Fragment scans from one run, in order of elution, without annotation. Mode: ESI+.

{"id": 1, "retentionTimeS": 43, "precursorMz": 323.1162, "mzs": [323.114, 298.996, 194.025, 318.009, 264.064, 285.138, 321.129, 141.964, 172.050, 194.069, 238.118, 269.055, 141.093, 234.049], "intensities": [999, 111, 78, 65, 61, 61, 61, 52, 52, 52, 50, 50, 44, 44]}

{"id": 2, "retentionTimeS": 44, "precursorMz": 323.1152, "mzs": [323.115, 172.052, 173.061, 321.238, 195.135, 260.191, 130.035, 250.011, 164.083, 98.071, 141.089, 232.890, 174.052, 177.069], "intensities": [999, 101, 93, 78, 62, 60, 48, 48, 44, 42, 42, 42, 40, 40]}

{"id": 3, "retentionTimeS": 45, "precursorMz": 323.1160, "mzs": [323.114, 141.091, 172.051, 208.986, 242.016, 178.067, 321.220, 247.017, 277.142, 143.046, 202.086, 316.871, 234.009, 191.020], "intensities": [999, 168, 147, 63, 62, 52, 47, 45, 45, 43, 38, 38, 37, 35]}

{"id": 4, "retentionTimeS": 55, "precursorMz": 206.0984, "mzs": [188.069, 146.059, 132.081, 189.072, 144.080, 147.067, 159.092, 143.080, 145.086, 190.083, 130.065, 170.058, 117.070, 119.061], "intensities": [999, 377, 153, 147, 142, 73, 64, 63, 46, 41, 40, 39, 37, 32]}

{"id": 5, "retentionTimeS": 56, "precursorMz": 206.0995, "mzs": [188.069, 146.060, 189.072, 118.064, 159.092, 130.065, 144.079, 147.062, 115.055, 170.054, 117.073, 188.026, 143.069, 145.083], "intensities": [999, 551, 255, 160, 129, 86, 70, 64, 60, 57, 56, 49, 45, 43]}

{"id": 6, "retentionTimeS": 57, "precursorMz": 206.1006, "mzs": [188.068, 146.058, 189.071, 118.065, 132.082, 159.092, 144.079, 188.029, 142.067, 151.114, 190.073, 160.143, 170.051, 200.989], "intensities": [999, 553, 223, 176, 68, 68, 58, 51, 50, 29, 28, 24, 24, 24]}

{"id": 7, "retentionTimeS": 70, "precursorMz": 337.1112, "mzs": [258.946, 260.935, 234.987, 223.107, 174.989, 310.972, 280.938, 132.957, 218.091, 329.192, 308.035, 333.239, 143.081, 150.894], "intensities": [999, 901, 666, 607, 490, 470, 411, 392, 392, 392, 372, 372, 353, 353]}

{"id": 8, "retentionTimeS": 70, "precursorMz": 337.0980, "mzs": [331.214, 115.010, 315.923, 258.866, 229.251, 326.749, 285.916, 296.985, 250.900, 313.065, 310.914, 331.180, 114.050, 331.003], "intensities": [999, 634, 634, 557, 519, 519, 481, 461, 442, 423, 404, 404, 346, 327]}

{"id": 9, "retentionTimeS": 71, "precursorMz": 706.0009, "mzs": [644.008, 645.003, 455.384, 622.032, 483.881, 574.356, 676.799, 596.048, 383.042, 581.169, 602.038, 309.973, 280.886, 371.107], "intensities": [999, 136, 94, 94, 87, 76, 74, 72, 69, 69, 67, 63, 60, 56]}

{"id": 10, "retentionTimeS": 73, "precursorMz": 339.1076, "mzs": [337.104, 307.978, 250.945, 297.185, 331.223, 162.994, 225.039, 329.181, 240.950, 281.041, 321.049, 336.938, 213.042, 222.137], "intensities": [999, 142, 105, 89, 89, 87, 71, 71, 68, 63, 55, 55, 53, 42]}

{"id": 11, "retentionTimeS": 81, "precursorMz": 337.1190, "mzs": [331.211, 335.229, 93.869, 284.000, 192.061, 209.050, 244.112, 300.909, 250.949, 335.101, 335.275, 158.926, 191.010, 332.922], "intensities": [999, 781, 624, 624, 593, 500, 452, 437, 421, 406, 390, 375, 359, 328]}

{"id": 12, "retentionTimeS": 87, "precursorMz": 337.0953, "mzs": [331.222, 318.966, 316.069, 240.074, 189.001, 270.913, 129.102, 300.043, 91.052, 145.014, 205.035, 237.005, 313.212, 231.093], "intensities": [999, 930, 720, 697, 674, 651, 627, 627, 581, 581, 581, 558, 558, 534]}

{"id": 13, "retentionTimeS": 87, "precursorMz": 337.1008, "mzs": [337.106, 331.219, 127.043, 299.239, 313.954, 314.697, 313.190, 309.115, 287.925, 222.936, 335.218, 314.951, 332.907, 111.027], "intensities": [999, 121, 76, 73, 69, 62, 60, 57, 55, 53, 48, 46, 46, 44]}

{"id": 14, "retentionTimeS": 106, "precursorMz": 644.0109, "mzs": [644.010, 641.011, 595.470, 603.037, 532.518, 421.424, 554.066, 602.013, 637.612, 445.935, 493.251, 534.870, 442.430, 194.093], "intensities": [999, 184, 81, 70, 54, 52, 50, 50, 50, 47, 47, 47, 45, 43]}

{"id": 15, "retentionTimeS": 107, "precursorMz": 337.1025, "mzs": [337.107, 320.272, 280.808, 315.901, 132.096, 145.052, 335.186, 244.201, 248.984, 294.915, 245.927, 242.917, 318.155, 250.999], "intensities": [999, 122, 96, 90, 85, 77, 72, 69, 69, 64, 61, 58, 58, 56]}

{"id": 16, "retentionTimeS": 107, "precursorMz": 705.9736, "mzs": [644.012, 79.923, 622.035, 345.969, 403.024, 618.948, 649.526, 419.108, 467.187, 397.018, 510.987, 518.328, 427.216, 331.898], "intensities": [999, 133, 126, 107, 104, 101, 97, 94, 94, 91, 91, 88, 84, 81]}

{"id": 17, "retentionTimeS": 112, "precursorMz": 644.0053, "mzs": [644.009, 318.009, 405.786, 460.817, 390.081, 642.025, 602.022, 601.939, 641.016, 340.866, 255.011, 347.237, 520.859, 519.807], "intensities": [999, 98, 95, 95, 92, 92, 87, 81, 81, 78, 76, 76, 76, 70]}

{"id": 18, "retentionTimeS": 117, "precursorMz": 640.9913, "mzs": [485.045, 84.047, 551.319, 534.905, 465.834, 519.982, 168.062, 533.763, 278.906, 323.773, 274.880, 442.866, 589.449, 149.057], "intensities": [999, 634, 634, 577, 557, 557, 538, 538, 519, 519, 480, 480, 480, 461]}

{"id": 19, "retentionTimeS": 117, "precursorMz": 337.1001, "mzs": [337.102, 214.981, 264.037, 313.008, 198.182, 290.953, 86.098, 162.999, 164.986, 190.033, 265.021, 116.003, 208.116, 294.914], "intensities": [999, 103, 62, 62, 54, 54, 51, 49, 49, 45, 45, 43, 43, 43]}

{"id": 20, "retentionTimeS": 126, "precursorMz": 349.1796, "mzs": [331.088, 314.996, 347.163, 183.008, 299.683, 222.039, 107.069, 214.066, 226.038, 206.089, 221.904, 129.100, 167.023, 183.136], "intensities": [999, 760, 716, 695, 673, 651, 587, 587, 587, 565, 565, 543, 543, 543]}

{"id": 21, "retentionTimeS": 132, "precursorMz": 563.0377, "mzs": [293.011, 295.005, 311.026, 271.029, 503.952, 293.986, 291.150, 156.010, 230.993, 242.949, 294.018, 294.044, 334.056, 363.012], "intensities": [999, 140, 125, 93, 93, 92, 90, 73, 69, 69, 69, 69, 62, 62]}

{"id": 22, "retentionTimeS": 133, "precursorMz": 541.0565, "mzs": [271.031, 156.011, 273.034, 272.034, 270.997, 507.725, 185.097, 471.377, 133.133, 296.935, 369.202, 169.132, 290.014, 344.995], "intensities": [999, 500, 143, 138, 67, 54, 46, 44, 43, 41, 41, 39, 39, 39]}

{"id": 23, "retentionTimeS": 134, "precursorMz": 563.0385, "mzs": [293.012, 156.016, 271.030, 311.020, 295.010, 389.997, 294.014, 363.009, 296.014, 348.995, 478.765, 432.973, 341.897, 294.923], "intensities": [999, 179, 122, 121, 109, 86, 84, 60, 55, 55, 55, 51, 48, 44]}

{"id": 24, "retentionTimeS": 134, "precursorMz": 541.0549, "mzs": [271.030, 156.011, 272.039, 270.997, 273.019, 345.004, 363.001, 452.675, 355.967, 346.001, 433.442, 174.031, 501.094, 229.094], "intensities": [999, 327, 112, 86, 57, 56, 55, 50, 46, 44, 43, 42, 42, 39]}

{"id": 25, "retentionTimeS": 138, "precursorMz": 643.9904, "mzs": [641.010, 338.959, 604.344, 172.993, 455.982, 487.021, 526.528, 305.351, 374.826, 436.052, 500.851, 511.999, 165.084, 265.027], "intensities": [999, 768, 672, 634, 634, 634, 634, 615, 615, 615, 615, 615, 595, 576]}

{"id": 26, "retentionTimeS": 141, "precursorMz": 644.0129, "mzs": [644.009, 641.513, 271.097, 335.972, 388.032, 429.160, 171.020, 341.273, 547.776, 212.921, 490.904, 598.257, 209.051, 501.089], "intensities": [999, 163, 106, 106, 100, 100, 85, 85, 85, 81, 78, 78, 75, 75]}

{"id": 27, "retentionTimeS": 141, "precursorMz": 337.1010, "mzs": [337.103, 311.050, 277.061, 313.180, 272.045, 216.096, 220.026, 288.932, 273.929, 319.980, 159.010, 271.006, 297.109, 320.997], "intensities": [999, 105, 80, 71, 69, 67, 67, 67, 62, 62, 60, 60, 60, 60]}

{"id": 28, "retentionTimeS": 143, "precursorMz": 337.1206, "mzs": [129.086, 308.977, 305.992, 330.059, 220.111, 177.015, 257.145, 319.948, 286.012, 333.875, 258.040, 328.911, 293.107, 159.999], "intensities": [999, 999, 971, 914, 885, 857, 828, 828, 800, 800, 771, 771, 742, 714]}

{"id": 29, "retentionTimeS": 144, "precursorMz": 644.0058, "mzs": [644.012, 641.019, 622.037, 481.251, 641.502, 589.130, 354.886, 602.026, 623.010, 290.999, 311.890, 357.213, 541.340, 402.444], "intensities": [999, 109, 79, 60, 54, 51, 47, 47, 47, 45, 45, 45, 44, 42]}

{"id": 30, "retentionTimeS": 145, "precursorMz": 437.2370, "mzs": [437.239, 379.203, 322.851, 397.916, 379.881, 134.060, 419.944, 241.863, 260.906, 294.905, 373.257, 392.711, 415.357, 249.902], "intensities": [999, 122, 116, 116, 106, 103, 93, 90, 90, 87, 84, 84, 84, 81]}

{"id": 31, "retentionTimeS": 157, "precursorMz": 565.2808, "mzs": [565.281, 465.895, 405.210, 288.877, 350.908, 273.814, 297.964, 308.877, 131.068, 496.750, 260.875, 236.131, 345.154, 511.955], "intensities": [999, 122, 115, 112, 109, 102, 99, 99, 96, 96, 93, 90, 90, 90]}

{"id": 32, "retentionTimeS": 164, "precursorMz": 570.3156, "mzs": [570.319, 189.129, 461.081, 440.852, 381.092, 430.073, 442.995, 494.991, 333.060, 419.118, 188.921, 191.022, 237.941, 323.222], "intensities": [999, 87, 75, 71, 67, 63, 63, 63, 62, 60, 58, 56, 54, 54]}

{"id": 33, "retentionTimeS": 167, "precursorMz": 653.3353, "mzs": [653.341, 424.932, 599.003, 582.524, 405.890, 510.886, 622.039, 650.375, 651.301, 449.155, 467.873, 367.949, 611.012, 256.942], "intensities": [999, 79, 79, 66, 57, 55, 55, 55, 50, 47, 47, 46, 45, 40]}

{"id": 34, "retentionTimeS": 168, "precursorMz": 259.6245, "mzs": [197.082, 126.091, 186.104, 167.069, 164.070, 136.074, 127.036, 234.955, 230.084, 229.088, 188.078, 228.074, 171.044, 257.109], "intensities": [999, 254, 153, 130, 107, 105, 100, 92, 85, 71, 64, 57, 55, 53]}

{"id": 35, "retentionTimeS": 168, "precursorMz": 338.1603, "mzs": [167.069, 100.077, 297.120, 305.147, 319.042, 105.965, 248.220, 165.075, 254.900, 315.724, 254.065, 319.124, 283.905, 286.710], "intensities": [999, 972, 916, 861, 861, 833, 833, 805, 805, 805, 777, 777, 749, 749]}

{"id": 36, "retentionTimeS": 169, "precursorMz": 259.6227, "mzs": [197.081, 164.071, 136.074, 230.089, 186.101, 185.092, 166.086, 198.078, 127.031, 175.084, 174.082, 229.086, 161.063, 176.043], "intensities": [999, 183, 174, 133, 110, 96, 89, 80, 72, 66, 58, 50, 49, 47]}

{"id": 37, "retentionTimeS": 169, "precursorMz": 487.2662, "mzs": [197.100, 487.267, 180.075, 319.174, 142.096, 223.112, 181.076, 485.237, 272.008, 182.075, 320.174, 198.004, 206.081, 308.736], "intensities": [999, 864, 743, 273, 235, 143, 110, 95, 93, 90, 90, 85, 85, 85]}

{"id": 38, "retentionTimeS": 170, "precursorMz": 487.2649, "mzs": [197.104, 180.075, 487.267, 223.105, 142.097, 319.169, 206.082, 162.092, 344.146, 362.183, 174.046, 345.142, 239.126, 173.092], "intensities": [999, 734, 679, 253, 249, 223, 192, 116, 103, 93, 82, 82, 78, 72]}

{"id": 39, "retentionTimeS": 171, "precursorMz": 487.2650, "mzs": [487.264, 197.101, 180.078, 142.098, 223.106, 485.241, 181.078, 319.178, 362.176, 162.067, 198.109, 320.173, 344.148, 173.125], "intensities": [999, 688, 385, 194, 148, 106, 83, 82, 79, 78, 78, 75, 55, 51]}

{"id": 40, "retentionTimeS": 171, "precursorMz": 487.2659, "mzs": [197.102, 487.264, 180.076, 319.174, 142.098, 217.095, 206.080, 361.179, 362.182, 181.078, 136.049, 162.063, 399.139, 296.893], "intensities": [999, 854, 315, 201, 198, 133, 114, 100, 74, 64, 60, 58, 47, 45]}

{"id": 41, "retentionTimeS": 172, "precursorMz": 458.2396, "mzs": [334.163, 458.238, 335.163, 317.170, 318.147, 319.150, 360.673, 238.035, 333.154, 180.094, 301.136, 213.102, 352.068, 221.920], "intensities": [999, 797, 328, 136, 128, 115, 109, 106, 106, 104, 101, 93, 90, 87]}

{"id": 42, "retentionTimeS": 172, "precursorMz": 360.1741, "mzs": [360.174, 315.025, 358.182, 277.120, 274.882, 307.959, 233.118, 356.938, 86.098, 228.907, 240.886, 348.103, 253.842, 139.041], "intensities": [999, 184, 148, 129, 117, 111, 105, 101, 95, 92, 89, 89, 83, 80]}

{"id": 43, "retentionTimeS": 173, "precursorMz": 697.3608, "mzs": [697.360, 568.449, 435.009, 623.028, 284.983, 331.913, 169.086, 428.712, 433.207, 565.766, 324.961, 240.012, 396.849, 622.069], "intensities": [999, 61, 53, 53, 46, 46, 45, 43, 43, 43, 39, 37, 37, 37]}

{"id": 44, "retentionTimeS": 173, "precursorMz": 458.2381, "mzs": [334.161, 458.238, 335.166, 317.160, 333.151, 300.135, 275.142, 156.079, 277.115, 260.122, 233.089, 331.219, 188.116, 349.028], "intensities": [999, 719, 161, 144, 127, 94, 89, 80, 75, 72, 65, 65, 60, 55]}

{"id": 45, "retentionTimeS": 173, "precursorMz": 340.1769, "mzs": [340.176, 338.107, 122.065, 257.077, 252.096, 139.074, 187.121, 254.074, 285.905, 303.184, 323.111, 217.071, 317.152, 133.085], "intensities": [999, 213, 82, 66, 45, 44, 39, 39, 38, 38, 38, 37, 37, 34]}

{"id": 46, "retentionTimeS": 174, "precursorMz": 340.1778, "mzs": [340.176, 338.104, 183.086, 309.008, 255.987, 83.089, 331.213, 298.875, 298.966, 90.979, 140.065, 211.034, 320.136, 163.129], "intensities": [999, 257, 90, 78, 72, 69, 69, 65, 65, 60, 56, 54, 54, 51]}

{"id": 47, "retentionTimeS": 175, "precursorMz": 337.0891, "mzs": [182.079, 164.069, 136.075, 289.998, 294.949, 240.094, 187.112, 286.840, 327.912, 212.959, 218.092, 263.106, 208.091, 182.055], "intensities": [999, 798, 403, 361, 319, 286, 277, 277, 269, 260, 235, 235, 227, 218]}

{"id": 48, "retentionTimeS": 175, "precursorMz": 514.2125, "mzs": [514.208, 285.122, 470.219, 286.124, 260.123, 184.090, 226.105, 471.228, 225.103, 212.097, 211.084, 391.702, 424.997, 392.162], "intensities": [999, 389, 241, 203, 166, 155, 144, 144, 133, 128, 124, 124, 106, 95]}

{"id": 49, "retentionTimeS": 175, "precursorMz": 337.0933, "mzs": [164.070, 182.077, 183.076, 86.099, 136.073, 166.083, 331.208, 226.002, 313.202, 256.926, 180.924, 140.071, 154.931, 172.996], "intensities": [999, 990, 584, 452, 396, 396, 349, 330, 330, 311, 292, 264, 254, 254]}

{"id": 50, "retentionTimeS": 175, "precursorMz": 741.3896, "mzs": [741.391, 587.750, 477.022, 354.014, 438.925, 603.828, 317.939, 474.576, 564.772, 630.131, 138.058, 361.074, 389.256, 339.233], "intensities": [999, 61, 58, 54, 51, 49, 47, 47, 47, 47, 45, 45, 45, 43]}

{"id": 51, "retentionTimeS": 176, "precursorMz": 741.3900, "mzs": [741.391, 696.725, 737.438, 589.920, 613.903, 242.985, 322.795, 286.803, 508.235, 688.857, 619.598, 700.910, 136.079, 242.116], "intensities": [999, 45, 40, 38, 34, 30, 28, 27, 27, 27, 26, 26, 25, 25]}

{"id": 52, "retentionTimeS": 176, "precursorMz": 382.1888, "mzs": [382.186, 331.215, 260.131, 363.310, 348.223, 190.076, 261.126, 317.223, 145.085, 269.069, 274.973, 134.014, 215.142, 252.121], "intensities": [999, 194, 84, 75, 70, 68, 66, 59, 58, 56, 56, 54, 52, 52]}

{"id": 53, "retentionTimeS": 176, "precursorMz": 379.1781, "mzs": [379.181, 331.213, 183.074, 368.997, 301.143, 366.079, 312.231, 177.077, 205.099, 324.243, 232.862, 239.094, 302.813, 225.859], "intensities": [999, 312, 174, 174, 169, 169, 164, 159, 159, 159, 149, 149, 149, 138]}

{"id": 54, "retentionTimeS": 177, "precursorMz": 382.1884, "mzs": [313.202, 314.204, 219.036, 326.970, 331.214, 260.119, 208.068, 209.144, 217.093, 361.248, 250.092, 217.998, 307.155, 301.016], "intensities": [999, 999, 977, 931, 886, 841, 818, 772, 681, 659, 636, 613, 613, 591]}

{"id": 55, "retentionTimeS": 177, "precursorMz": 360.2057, "mzs": [89.062, 177.114, 289.126, 337.677, 166.095, 227.099, 155.068, 207.855, 185.972, 296.923, 337.163, 309.177, 144.078, 161.065], "intensities": [999, 506, 493, 493, 455, 430, 417, 417, 405, 392, 392, 367, 341, 341]}

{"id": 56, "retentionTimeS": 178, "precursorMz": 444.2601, "mzs": [444.260, 154.096, 319.176, 442.243, 320.188, 185.163, 137.069, 387.252, 137.005, 218.098, 338.213, 439.022, 318.141, 336.903], "intensities": [999, 917, 410, 164, 96, 87, 73, 65, 60, 60, 60, 60, 58, 58]}

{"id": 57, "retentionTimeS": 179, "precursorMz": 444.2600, "mzs": [444.260, 154.096, 319.176, 320.179, 137.068, 217.097, 155.097, 425.104, 395.197, 338.147, 442.183, 326.173, 390.413, 398.167], "intensities": [999, 657, 298, 67, 43, 39, 32, 29, 25, 24, 23, 22, 21, 20]}

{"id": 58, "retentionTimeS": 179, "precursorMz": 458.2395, "mzs": [334.163, 458.240, 317.159, 335.169, 442.242, 334.124, 318.164, 300.129, 174.100, 331.207, 231.112, 169.057, 208.102, 242.133], "intensities": [999, 755, 251, 236, 146, 125, 105, 95, 94, 72, 70, 69, 69, 67]}

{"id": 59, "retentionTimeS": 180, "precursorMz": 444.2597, "mzs": [444.258, 154.096, 319.175, 155.097, 318.163, 320.176, 303.174, 261.120, 103.089, 195.954, 142.102, 149.013, 273.132, 258.127], "intensities": [999, 685, 326, 86, 67, 47, 36, 36, 25, 21, 20, 20, 20, 17]}

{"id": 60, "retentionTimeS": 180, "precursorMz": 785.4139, "mzs": [785.414, 511.844, 400.912, 303.140, 89.062, 418.688, 566.244, 622.462, 339.221, 732.070, 310.887, 508.502, 515.465, 643.982], "intensities": [999, 72, 62, 49, 46, 46, 44, 44, 43, 41, 40, 40, 40, 40]}

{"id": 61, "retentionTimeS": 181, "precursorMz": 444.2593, "mzs": [444.260, 154.096, 318.165, 319.174, 442.246, 320.178, 273.134, 155.101, 302.143, 217.096, 218.094, 378.366, 274.135, 278.152], "intensities": [999, 882, 677, 568, 311, 158, 123, 118, 67, 56, 54, 52, 48, 43]}

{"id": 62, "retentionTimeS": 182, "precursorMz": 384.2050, "mzs": [384.200, 331.203, 118.004, 261.130, 341.030, 359.250, 248.074, 86.099, 345.928, 368.883, 313.242, 314.134, 322.078, 233.114], "intensities": [999, 134, 83, 72, 72, 68, 66, 64, 64, 62, 60, 60, 53, 51]}

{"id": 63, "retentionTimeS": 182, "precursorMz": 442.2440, "mzs": [442.244, 318.167, 319.171, 154.096, 273.132, 259.154, 440.226, 217.094, 142.094, 320.170, 155.095, 318.081, 317.156], "intensities": [999, 955, 331, 301, 65, 64, 41, 31, 28, 28, 25, 22, 22]}

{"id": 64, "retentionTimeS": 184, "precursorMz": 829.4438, "mzs": [829.439, 622.015, 747.018, 353.943, 827.497, 694.579, 743.117, 686.990, 530.386, 182.079, 604.253, 308.043, 432.914, 440.007], "intensities": [999, 116, 111, 95, 92, 90, 90, 82, 79, 76, 74, 71, 71, 71]}

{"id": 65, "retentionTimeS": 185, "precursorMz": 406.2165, "mzs": [406.219, 403.709, 188.106, 240.098, 290.906, 330.864, 89.063, 337.199, 327.687, 355.066, 395.248, 334.960, 200.049, 277.072], "intensities": [999, 81, 78, 64, 60, 56, 52, 51, 49, 48, 48, 47, 45, 45]}

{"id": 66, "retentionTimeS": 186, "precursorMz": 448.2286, "mzs": [448.230, 445.727, 250.138, 445.230, 446.228, 145.137, 252.125, 111.042, 267.166, 435.049, 89.062, 437.244, 179.068, 199.099], "intensities": [999, 102, 90, 90, 82, 74, 71, 64, 63, 56, 54, 53, 45, 45]}

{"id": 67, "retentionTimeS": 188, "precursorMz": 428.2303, "mzs": [428.230, 426.216, 425.715, 357.239, 426.714, 133.086, 129.101, 190.092, 231.038, 153.087, 187.023, 151.111, 185.147, 232.123], "intensities": [999, 310, 84, 73, 64, 60, 57, 53, 53, 52, 49, 43, 43, 43]}

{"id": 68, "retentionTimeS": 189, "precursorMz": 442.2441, "mzs": [318.167, 442.244, 319.170, 274.138, 273.135, 259.158, 317.160, 232.104, 320.172, 274.177, 154.097, 229.144], "intensities": [999, 937, 221, 56, 52, 48, 27, 26, 25, 23, 23, 21]}

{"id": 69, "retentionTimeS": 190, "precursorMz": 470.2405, "mzs": [470.243, 467.735, 459.243, 467.227, 437.234, 420.902, 245.977, 343.962, 287.154, 408.483, 340.910, 406.660, 409.478, 419.650], "intensities": [999, 161, 103, 92, 73, 69, 61, 61, 59, 58, 56, 55, 55, 55]}

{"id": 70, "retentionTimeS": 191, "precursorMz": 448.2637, "mzs": [220.031, 177.114, 407.007, 315.148, 322.183, 277.895, 130.087, 419.077, 272.266, 405.791, 194.031, 314.918, 355.045, 353.979], "intensities": [999, 929, 929, 883, 836, 790, 743, 720, 697, 697, 674, 674, 674, 651]}

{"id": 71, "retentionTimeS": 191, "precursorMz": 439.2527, "mzs": [318.165, 273.124, 319.168, 133.089, 437.162, 177.110, 259.150, 89.062, 166.094, 323.032, 214.117, 215.127, 232.127, 243.180], "intensities": [999, 130, 104, 92, 86, 79, 75, 68, 66, 66, 63, 60, 60, 60]}

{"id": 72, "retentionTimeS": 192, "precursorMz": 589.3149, "mzs": [589.316, 343.165, 586.811, 586.306, 578.323, 587.304, 269.138, 296.198, 225.930, 579.338, 568.192, 578.827, 486.807, 297.969], "intensities": [999, 420, 257, 229, 111, 104, 102, 98, 91, 86, 82, 82, 79, 75]}

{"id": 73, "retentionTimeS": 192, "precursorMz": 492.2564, "mzs": [492.255, 489.244, 489.773, 318.090, 434.750, 336.145, 469.902, 253.140, 316.702, 238.027, 459.267, 479.905, 215.058, 475.290], "intensities": [999, 165, 78, 68, 68, 65, 65, 63, 63, 61, 61, 61, 59, 59]}

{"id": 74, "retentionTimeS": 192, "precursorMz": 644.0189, "mzs": [619.298, 529.469, 315.731, 471.995, 619.826, 531.493, 611.840, 310.065, 475.864, 530.620, 559.476, 494.937, 641.351, 516.515], "intensities": [999, 820, 731, 731, 731, 624, 624, 606, 571, 553, 553, 535, 517, 500]}

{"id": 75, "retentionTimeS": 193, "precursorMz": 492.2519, "mzs": [492.254, 455.061, 273.037, 288.970, 479.946, 175.030, 368.072, 418.079, 352.139, 140.065, 418.999, 481.262, 404.083, 487.329], "intensities": [999, 132, 118, 115, 115, 106, 103, 103, 100, 95, 95, 95, 92, 92]}

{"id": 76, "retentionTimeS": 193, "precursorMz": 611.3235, "mzs": [611.324, 608.320, 608.817, 89.060, 600.332, 409.681, 501.997, 600.812, 327.174, 270.202, 193.068, 525.594, 578.359, 570.019], "intensities": [999, 221, 183, 113, 111, 98, 82, 80, 78, 68, 66, 66, 66, 64]}

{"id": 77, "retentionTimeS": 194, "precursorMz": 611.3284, "mzs": [611.330, 608.318, 608.810, 600.340, 89.061, 428.979, 609.321, 121.962, 417.208, 482.948, 134.085, 430.826, 486.182, 440.077], "intensities": [999, 447, 173, 160, 146, 116, 114, 94, 80, 76, 74, 74, 74, 72]}

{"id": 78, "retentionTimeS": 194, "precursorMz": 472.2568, "mzs": [472.260, 469.738, 133.088, 89.060, 408.174, 380.107, 201.114, 254.146, 332.922, 387.056, 407.933, 170.014, 301.984, 426.991], "intensities": [999, 213, 151, 126, 120, 112, 104, 104, 104, 104, 101, 95, 95, 92]}

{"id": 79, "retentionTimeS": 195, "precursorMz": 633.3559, "mzs": [630.333, 630.829, 133.086, 89.060, 622.854, 631.338, 440.799, 233.067, 575.082, 622.037, 321.136, 491.373, 113.057, 507.413], "intensities": [999, 931, 455, 324, 270, 248, 225, 216, 194, 194, 180, 180, 162, 162]}

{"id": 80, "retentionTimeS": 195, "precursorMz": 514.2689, "mzs": [514.266, 512.246, 453.874, 133.085, 180.921, 511.504, 197.904, 286.126, 274.129, 451.155, 390.050, 261.923, 373.039, 185.985], "intensities": [999, 115, 89, 85, 85, 78, 65, 65, 63, 63, 61, 59, 59, 56]}

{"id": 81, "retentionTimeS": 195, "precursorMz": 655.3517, "mzs": [655.358, 652.344, 327.123, 337.209, 652.827, 529.117, 231.989, 512.860, 553.934, 510.188, 195.122, 615.159, 427.861, 561.032], "intensities": [999, 226, 179, 136, 129, 123, 110, 106, 106, 103, 100, 100, 96, 93]}

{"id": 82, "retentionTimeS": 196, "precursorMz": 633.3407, "mzs": [633.339, 630.833, 630.334, 89.061, 133.086, 287.130, 631.334, 502.374, 251.078, 622.844, 155.073, 342.932, 623.336, 199.093], "intensities": [999, 379, 326, 146, 138, 132, 122, 77, 67, 65, 61, 59, 57, 55]}

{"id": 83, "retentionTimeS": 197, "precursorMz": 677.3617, "mzs": [677.366, 674.852, 674.345, 675.365, 674.899, 675.523, 666.387, 675.129, 89.064, 675.077, 609.669, 669.710, 648.328, 675.308], "intensities": [999, 220, 152, 136, 127, 103, 88, 88, 76, 72, 70, 70, 68, 68]}

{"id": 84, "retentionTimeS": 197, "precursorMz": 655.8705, "mzs": [652.845, 644.856, 652.352, 89.061, 177.109, 616.978, 644.364, 95.035, 338.117, 233.069, 250.136, 637.275, 444.242, 653.341], "intensities": [999, 889, 504, 486, 440, 403, 385, 367, 357, 348, 339, 330, 321, 321]}

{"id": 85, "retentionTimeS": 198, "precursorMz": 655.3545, "mzs": [655.356, 652.343, 652.845, 653.351, 644.366, 644.855, 89.061, 133.084, 578.333, 653.842, 634.230, 520.451, 645.347, 613.353], "intensities": [999, 368, 142, 108, 96, 83, 80, 60, 42, 39, 37, 36, 34, 32]}

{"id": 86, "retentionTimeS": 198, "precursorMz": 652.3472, "mzs": [652.353, 644.861, 89.059, 177.114, 644.373, 474.329, 239.150, 133.082, 533.780, 481.256, 189.042, 415.258, 337.098, 442.801], "intensities": [999, 618, 610, 601, 593, 474, 449, 440, 432, 415, 398, 389, 339, 322]}

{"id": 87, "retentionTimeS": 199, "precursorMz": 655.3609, "mzs": [655.355, 652.342, 652.844, 89.064, 177.110, 133.084, 549.391, 569.310, 653.336, 652.771, 481.260, 338.702, 134.090, 509.963], "intensities": [999, 272, 196, 114, 109, 102, 92, 91, 89, 68, 63, 61, 52, 52]}

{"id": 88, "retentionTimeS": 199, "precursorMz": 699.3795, "mzs": [699.382, 696.367, 697.380, 697.859, 389.242, 417.994, 580.450, 303.960, 490.544, 557.050, 635.735, 226.964, 392.795, 590.044], "intensities": [999, 228, 141, 106, 91, 87, 82, 80, 80, 78, 74, 72, 69, 69]}

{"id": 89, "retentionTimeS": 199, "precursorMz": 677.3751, "mzs": [677.370, 674.361, 674.863, 89.063, 666.371, 474.860, 675.299, 675.370, 136.076, 419.217, 305.159, 428.228, 534.288, 666.871], "intensities": [999, 255, 146, 123, 80, 69, 68, 63, 61, 58, 51, 51, 51, 51]}

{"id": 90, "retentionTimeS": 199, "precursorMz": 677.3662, "mzs": [677.368, 674.865, 666.365, 674.360, 675.367, 675.306, 675.107, 349.145, 313.200, 133.085, 592.278, 207.045, 448.774, 667.388], "intensities": [999, 296, 214, 210, 165, 92, 78, 60, 51, 48, 45, 42, 42, 40]}

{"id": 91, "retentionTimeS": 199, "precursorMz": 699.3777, "mzs": [699.376, 696.375, 287.145, 221.137, 277.093, 696.882, 697.298, 656.621, 428.288, 696.449, 479.546, 321.123, 578.794, 644.004], "intensities": [999, 233, 150, 136, 130, 122, 117, 114, 105, 103, 100, 97, 97, 97]}

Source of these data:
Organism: Homo sapiens
Instrument: impact
Time: day 12
Method: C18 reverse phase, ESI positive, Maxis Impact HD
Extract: ethanol-water (9:1)
Clinical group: healthy
Material: feces
Project: Malawi Legume Study
Keywords: Stool, metabolomics
MassIVE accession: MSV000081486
